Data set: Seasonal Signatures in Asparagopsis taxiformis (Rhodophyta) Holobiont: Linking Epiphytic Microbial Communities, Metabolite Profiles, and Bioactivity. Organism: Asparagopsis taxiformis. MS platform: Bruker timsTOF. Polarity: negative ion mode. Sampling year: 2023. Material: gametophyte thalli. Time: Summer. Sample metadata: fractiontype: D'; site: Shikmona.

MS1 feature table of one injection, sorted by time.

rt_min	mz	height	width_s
0.47	378.7286	1.5e4	9
0.47	264.7493	1.5e4	7
0.47	272.8244	1.2e4	10
0.47	113.0226	1.0e4	7
0.50	214.8352	1.9e6	7
0.50	262.8387	7.9e5	7
0.50	260.8407	3.9e5	7
0.50	264.8367	3.8e5	7
0.50	172.8600	2.5e5	5
0.50	128.8933	2.4e5	5
0.50	304.8048	2.3e5	9
0.50	126.8957	1.8e5	5
0.50	224.8784	1.6e5	5
0.50	222.8806	1.2e5	5
0.50	346.7370	1.1e5	7
0.50	348.7350	1.1e5	7
0.50	302.8071	9.3e4	7
0.50	418.7808	6.9e4	9
0.50	420.7788	6.8e4	9
0.50	344.7629	6.1e4	7
0.50	342.7649	6.0e4	7
0.50	130.8907	5.7e4	5
0.50	434.6734	5.5e4	5
0.50	318.7414	5.4e4	5
0.50	320.7393	5.3e4	5
0.50	364.7468	5.1e4	5
0.50	366.7445	4.6e4	5
0.50	124.9914	4.3e4	7
0.50	218.8889	4.1e4	7
0.50	344.7395	4.1e4	7
0.50	218.8489	4.1e4	5
0.50	226.8756	3.9e4	5
0.50	436.6713	3.7e4	5
0.50	432.6755	3.7e4	5
0.50	350.7331	3.3e4	7
0.50	308.8001	3.1e4	7
0.50	450.6427	3.1e4	5
0.50	216.8511	2.5e4	7
0.50	346.7599	2.4e4	7
0.50	160.9649	2.4e4	5
0.50	170.8858	2.3e4	7
0.50	362.7499	2.3e4	5
0.50	416.7829	2.3e4	7
0.50	468.6530	2.2e4	5
0.50	348.7540	2.1e4	7
0.50	204.9127	2.0e4	7
0.50	448.6444	1.9e4	5
0.50	322.7374	1.9e4	5
0.50	350.7524	1.9e4	7
0.50	220.8466	1.9e4	7
0.50	316.7433	1.8e4	5
0.50	452.6405	1.8e4	5
0.50	206.9106	1.8e4	7
0.50	552.5505	1.7e4	5
0.50	204.8968	1.7e4	7
0.50	554.5487	1.7e4	5
0.50	202.8989	1.6e4	7
0.50	268.8280	1.6e4	5
0.50	368.7420	1.6e4	5
0.50	200.8782	1.6e4	7
0.50	142.9174	1.5e4	11
0.50	470.6505	1.4e4	5
0.50	226.8947	1.3e4	5
0.50	140.9193	1.3e4	11
0.50	422.6474	1.2e4	7
0.50	220.9092	1.1e4	7
0.50	300.8347	1.1e4	7
0.50	270.8427	9.6e3	5
0.50	420.6494	9.5e3	5
0.50	154.9311	9.0e3	7
0.50	158.9492	8.3e3	7
0.50	310.8232	8.2e3	7
0.50	174.9387	8.0e3	7
0.53	172.8432	1.1e7	7
0.53	170.8451	5.6e6	7
0.53	216.8331	3.8e6	7
0.53	220.8294	4.7e5	7
0.53	244.8281	2.1e5	5
0.53	264.8195	1.9e5	7
0.53	262.8218	1.8e5	7
0.53	242.8302	1.0e5	5
0.53	246.8261	9.7e4	5
0.53	252.8500	3.6e4	7
0.53	103.0038	2.9e4	9
0.53	300.7915	2.4e4	11
0.53	250.8524	2.2e4	7
0.53	422.7769	2.2e4	7
0.53	442.6781	2.1e4	7
0.53	181.0542	2.0e4	7
0.53	254.8471	2.0e4	7
0.53	332.7264	1.9e4	11
0.53	132.9699	1.9e4	9
0.53	440.6800	1.8e4	7
0.53	399.7863	1.7e4	7
0.53	324.7543	1.6e4	7
0.53	326.7525	1.6e4	7
0.53	401.7844	1.6e4	7
0.53	326.8329	1.5e4	7
0.53	228.8332	1.5e4	11
0.53	444.6764	1.5e4	7
0.53	344.7804	1.5e4	5
0.53	190.8970	1.2e4	7
0.53	192.8951	1.1e4	7
0.53	324.8348	1.0e4	7
0.53	522.5878	9.9e3	5
0.53	520.5897	9.7e3	5
0.53	298.8371	9.6e3	7
0.53	394.7225	8.8e3	7
0.56	302.7892	4.9e4	11
0.56	466.7671	2.4e4	9
0.56	464.7692	1.2e4	7
0.56	120.9113	1.2e4	46
0.56	118.9135	1.1e4	50
0.56	390.7507	1.1e4	9
0.56	468.7650	1.0e4	7
0.56	134.9857	1.0e4	11
0.56	223.8705	8.6e3	9
0.59	126.9051	1.8e6	15
0.59	380.7143	4.8e5	13
0.59	230.8115	4.6e4	9
0.59	228.8135	4.4e4	9
0.59	226.8323	1.4e4	26
0.59	188.9055	1.4e4	18
0.59	247.9795	9.5e3	6
0.62	201.0258	2.6e4	12
0.65	276.7996	1.2e5	12
0.65	198.8402	3.7e4	16
0.65	174.9926	2.3e4	20
0.65	390.6623	8.6e3	14
0.69	217.0033	1.2e5	28
0.69	200.8380	7.1e4	17
0.69	438.6497	3.1e4	12
0.69	440.6452	1.1e4	12
0.74	215.8489	1.0e5	14
0.74	217.8469	5.3e4	15
0.74	213.8509	5.0e4	14
0.74	217.8883	1.1e4	17
0.77	168.9464	3.9e5	16
0.77	263.8352	6.9e4	14
0.77	172.9407	4.0e4	17
0.77	372.8229	1.9e4	26
0.79	261.8376	6.8e4	17
0.79	153.9159	9.2e3	16
0.79	109.9332	8.5e3	16
0.84	214.8938	3.7e5	18
0.84	212.8960	2.7e5	18
0.86	309.8235	5.6e4	18
0.92	258.8436	6.4e5	38
0.92	256.8456	3.1e5	38
1.72	121.0295	7.9e3	43
3.58	246.9264	1.8e4	28
3.58	248.8148	1.2e4	66
3.72	250.8125	8.8e3	63
3.96	274.8208	1.3e4	26
4.05	372.8230	2.4e4	33
4.18	238.8259	1.6e4	20
4.18	240.8233	1.1e4	20
4.18	236.8284	9.3e3	20
4.43	184.8230	1.5e4	151
4.56	282.7759	4.1e4	17
4.56	280.7781	1.6e4	16
4.58	286.7709	1.3e4	17
4.67	304.9321	3.3e4	10
4.71	179.0352	3.7e4	12
4.80	180.8271	1.5e4	153
4.89	328.7233	1.7e5	19
4.89	114.8956	8.6e3	22
4.91	326.7255	1.5e5	19
4.91	324.7276	4.4e4	19
4.91	332.7187	1.5e4	21
4.91	116.8934	1.2e4	41
4.93	182.8250	2.8e4	201
5.00	430.8285	2.6e4	11
5.03	452.6628	1.5e4	10
5.03	450.6647	1.0e4	8
5.03	454.6606	9.6e3	8
5.05	181.1347	1.1e5	10
5.07	402.8335	1.4e4	10
5.16	140.9380	2.7e4	9
5.16	126.9222	9.6e3	9
5.16	124.9244	9.4e3	9
5.19	138.9401	2.6e4	9
5.30	239.0778	1.7e4	31
5.32	162.8410	1.1e5	60
5.32	376.6687	4.5e4	43
5.32	228.8331	1.4e4	47
5.34	372.6727	2.9e5	43
5.34	160.8431	2.3e5	61
5.34	158.8451	1.2e5	61
5.34	460.5865	3.6e4	7
5.37	370.6748	1.9e5	45
5.37	368.6768	4.8e4	44
5.37	458.5885	3.5e4	7
5.37	502.5783	3.0e4	9
5.37	456.5903	1.7e4	7
5.37	462.5843	1.6e4	7
5.37	500.5806	1.5e4	9
5.37	506.5741	1.4e4	9
5.42	418.2000	4.4e4	9
5.42	438.7240	1.3e4	9
5.42	436.7260	1.2e4	7
5.47	293.1763	9.0e4	7
5.47	236.1058	2.9e4	7
5.47	482.6737	2.6e4	7
5.47	157.1237	1.9e4	7
5.47	221.1549	1.8e4	7
5.47	484.6718	1.7e4	7
5.47	480.6755	1.7e4	7
5.52	164.0718	3.7e4	8
5.54	492.5943	1.5e4	6
5.54	494.5922	1.3e4	8
5.56	277.1813	1.4e4	7
5.58	500.6840	1.1e4	8
5.58	498.6859	8.6e3	7
5.58	257.9425	8.5e3	8
5.70	540.6788	9.6e3	7
5.74	530.5732	2.3e4	7
5.74	532.5712	2.1e4	7
5.74	528.5752	1.2e4	7
5.74	534.5693	9.8e3	7
5.78	540.5800	1.8e4	7
5.78	542.5781	1.2e4	7
5.78	538.5821	1.2e4	7
5.80	574.5639	7.9e3	7
5.82	578.5596	4.2e4	7
5.82	576.5613	2.7e4	7
5.82	431.0473	8.6e3	8
5.92	500.6837	8.5e3	7
5.94	276.9369	9.7e3	7
5.96	290.9528	8.7e3	6
5.97	167.1078	7.9e3	7
6.01	239.1291	1.1e4	6
6.03	195.1390	3.1e4	7
6.03	171.1391	1.1e4	8
6.09	756.5392	1.5e4	6
6.09	754.5420	1.2e4	6
6.15	277.1810	2.3e5	7
6.15	732.9388	2.3e4	12
6.21	460.6710	2.0e4	7
6.21	462.6687	1.5e4	7
6.21	458.6728	1.4e4	7
6.21	572.5026	8.9e3	10
6.25	313.1575	1.3e4	12
6.27	153.1285	3.4e4	6
6.27	197.1182	2.1e4	6
6.27	235.1214	1.6e4	6
6.27	326.9062	1.3e4	10
6.27	221.1545	1.2e4	6
6.27	179.1077	9.4e3	6
6.35	666.5925	1.7e4	5
6.35	668.5901	1.6e4	7
6.35	664.5948	8.3e3	5
6.39	188.9395	1.1e4	164
6.53	416.8491	8.2e3	7
6.58	668.9583	8.0e3	18
6.60	140.9380	1.1e5	7
6.60	138.9401	1.1e5	7
6.60	124.9244	8.6e4	7
6.60	126.9221	8.1e4	7
6.60	446.7094	4.4e4	6
6.60	386.6883	3.7e4	6
6.60	432.6938	3.1e4	6
6.60	444.7116	2.9e4	6
6.60	388.6863	2.6e4	6
6.60	384.6903	2.5e4	6
6.60	434.6919	2.1e4	7
6.60	430.6961	1.9e4	7
6.60	450.7057	8.7e3	6
6.60	442.7133	8.1e3	6
6.63	589.0319	1.2e4	19
6.63	466.6143	1.0e4	10
6.63	468.6124	1.0e4	10
6.65	445.1866	5.3e4	7
6.68	418.6609	2.5e4	55
6.68	265.1480	1.1e4	7
6.68	344.7588	1.1e4	7
6.68	416.6628	8.1e3	56
6.70	238.7536	5.5e4	8
6.70	240.7516	5.2e4	7
6.70	586.5174	2.4e4	7
6.70	584.5201	1.9e4	7
6.70	424.6674	1.8e4	7
6.70	236.7554	1.8e4	8
6.70	242.7495	1.8e4	8
6.70	588.5158	1.7e4	7
6.70	426.6652	1.2e4	7
6.70	346.7571	8.9e3	8
6.72	420.6589	2.4e4	55
6.80	750.9049	1.4e4	20
6.80	286.7398	1.3e4	53
6.82	211.1339	3.3e4	7
6.82	255.1966	1.4e4	6
6.82	258.8436	1.3e4	12
6.82	167.1440	9.7e3	6
6.90	311.1687	2.1e4	9
6.92	286.8386	1.7e4	7
6.92	284.8408	9.0e3	7
6.92	288.8364	8.7e3	7
6.96	238.7536	2.5e4	6
6.96	276.7995	2.3e4	58
6.96	591.0477	1.3e4	17
6.98	240.7516	2.2e4	9
6.98	445.1989	8.1e3	6
6.98	242.7496	8.0e3	7
7.00	424.7364	1.1e4	7
7.00	422.7387	1.0e4	7
7.02	199.1705	6.8e4	6
7.04	344.8285	1.4e4	6
7.08	555.2848	1.1e4	10
7.08	297.2438	9.5e3	13
7.10	470.7248	3.7e4	7
7.12	794.8551	1.2e4	7
7.16	325.1847	2.5e4	10
7.16	250.7538	8.7e3	10
7.18	618.4899	1.0e4	6
7.18	252.7518	8.7e3	9
7.22	421.2266	3.7e4	6
7.24	343.1917	1.6e4	7
7.26	295.2282	1.7e4	12
7.26	714.9286	1.5e4	16
7.26	287.2230	8.7e3	52
7.39	216.8330	1.7e4	146
7.39	214.8351	1.1e4	73
7.39	218.8310	9.4e3	148
7.41	339.2002	2.3e4	10
7.41	541.0998	1.2e4	17
7.41	459.1755	8.7e3	8
7.46	447.1404	8.8e3	12
7.48	469.1225	8.4e3	10
7.50	213.1862	4.8e4	6
7.50	606.9984	1.3e4	13
7.58	716.9445	1.9e4	8
7.64	297.2440	3.3e4	9
7.64	473.2829	1.8e4	6
7.71	251.2018	1.7e4	9
7.75	299.2018	9.3e4	6
7.77	826.8801	1.1e4	13
7.79	289.0095	2.0e4	6
7.81	746.9541	1.4e4	15
7.83	782.9307	1.2e4	13
7.83	447.1376	1.1e4	9
7.85	239.2019	1.5e4	10
7.85	609.0138	1.1e4	11
7.88	233.1548	4.4e4	5
7.90	255.2331	4.4e4	12
7.96	548.6154	1.0e4	16
7.96	550.6137	9.6e3	13
7.98	227.2018	2.0e6	7
7.98	301.2175	3.5e4	8
8.00	491.3226	3.9e4	7
8.00	551.3435	3.4e4	7
8.00	353.7782	1.9e4	7
8.00	351.7804	1.9e4	7
8.00	513.3041	8.3e3	7
8.06	840.8249	9.4e3	7
8.08	277.2175	2.4e4	10
8.10	250.1449	1.7e4	6
8.10	740.9434	8.8e3	15
8.17	431.6883	8.4e3	5
8.25	253.2173	6.2e5	9
8.27	205.1597	3.1e5	6
8.37	291.1967	1.7e4	5
8.37	281.2487	1.1e4	20
8.43	303.2332	2.2e5	8
8.46	241.2174	6.3e5	7
8.46	431.6887	3.1e4	7
8.46	433.6865	2.0e4	7
8.46	429.6907	2.0e4	7
8.50	414.9059	2.5e4	8
8.50	764.9203	1.2e4	18
8.50	800.8966	1.2e4	16
8.50	463.2880	1.0e4	6
8.50	288.7786	9.9e3	70
8.53	279.2331	3.0e5	8
8.53	353.3062	2.4e4	8
8.56	239.2017	1.0e4	9
8.59	255.2331	1.2e5	9
8.61	641.0390	8.2e3	6
8.64	301.2173	4.6e4	15
8.66	509.5989	1.1e4	5
8.66	511.5969	9.1e3	5
8.69	359.0628	4.5e4	7
8.69	477.3041	3.4e4	9
8.69	469.2427	1.2e4	9
8.69	691.2866	1.1e4	52
8.69	439.3064	9.8e3	11
8.72	267.2331	1.1e5	12
8.72	465.3041	8.1e4	7
8.75	351.2906	1.3e4	9
8.78	412.3430	1.4e4	7
8.78	352.3222	1.3e4	7
8.81	517.2298	8.1e4	9
8.81	553.2064	3.1e4	9
8.81	563.2356	3.0e4	9
8.81	534.2451	2.5e4	9
8.81	577.2511	2.0e4	9
8.81	597.2324	1.7e4	11
8.81	645.1420	1.6e4	9
8.81	561.2570	1.4e4	15
8.84	305.2489	9.3e4	9
